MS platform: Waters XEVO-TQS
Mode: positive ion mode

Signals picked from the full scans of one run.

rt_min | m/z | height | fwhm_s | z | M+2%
2.11 | 751.112 | 3.6e7 | 31 | - | -
2.11 | 751.176 | 3.6e7 | 31 | - | -
2.11 | 327.142 | 3.2e7 | 38 | - | -
2.13 | 326.822 | 4.3e7 | 83 | - | -
2.13 | 326.694 | 4.0e7 | 86 | - | -
2.13 | 712.261 | 3.6e7 | 73 | - | -
2.13 | 515.701 | 3.4e7 | 29 | - | -
2.13 | 834.319 | 2.8e7 | 27 | - | -
2.15 | 459.633 | 3.2e7 | 10 | - | -
2.15 | 692.099 | 3.0e7 | 23 | - | -
2.15 | 686.403 | 3.0e7 | 45 | - | -
2.17 | 750.856 | 4.6e7 | 45 | - | -
2.17 | 750.600 | 4.3e7 | 41 | - | -
2.17 | 326.758 | 4.0e7 | 87 | - | -
2.17 | 750.344 | 3.6e7 | 30 | - | -
2.17 | 760.457 | 2.9e7 | 27 | - | -
2.19 | 326.630 | 3.8e7 | 77 | - | -
2.19 | 694.340 | 3.7e7 | 41 | - | -
2.19 | 327.078 | 3.6e7 | 81 | - | -
2.19 | 751.240 | 3.3e7 | 27 | - | -
2.19 | 760.713 | 3.0e7 | 32 | - | -
2.19 | 751.304 | 2.9e7 | 17 | - | -
2.19 | 751.368 | 2.9e7 | 16 | - | -
2.19 | 327.206 | 2.8e7 | 26 | - | -
2.21 | 326.950 | 3.8e7 | 93 | - | -
2.21 | 712.325 | 3.0e7 | 26 | - | -
2.23 | 709.061 | 3.7e7 | 50 | - | -
2.25 | 694.276 | 4.0e7 | 70 | - | -
2.27 | 326.502 | 4.2e7 | 101 | - | -
2.27 | 326.566 | 3.7e7 | 90 | - | -
2.34 | 834.127 | 2.8e7 | 6 | - | -
2.38 | 240.031 | 3.3e7 | 26 | - | -
2.40 | 288.227 | 4.3e7 | 13 | - | -
2.42 | 288.291 | 4.3e7 | 11 | - | -
2.42 | 288.163 | 4.3e7 | 13 | - | -
2.42 | 287.843 | 4.3e7 | 11 | - | -
2.42 | 287.907 | 4.1e7 | 10 | - | -
2.42 | 287.971 | 4.1e7 | 13 | - | -
2.42 | 288.355 | 4.0e7 | 10 | - | -
2.42 | 287.779 | 4.0e7 | 11 | - | -
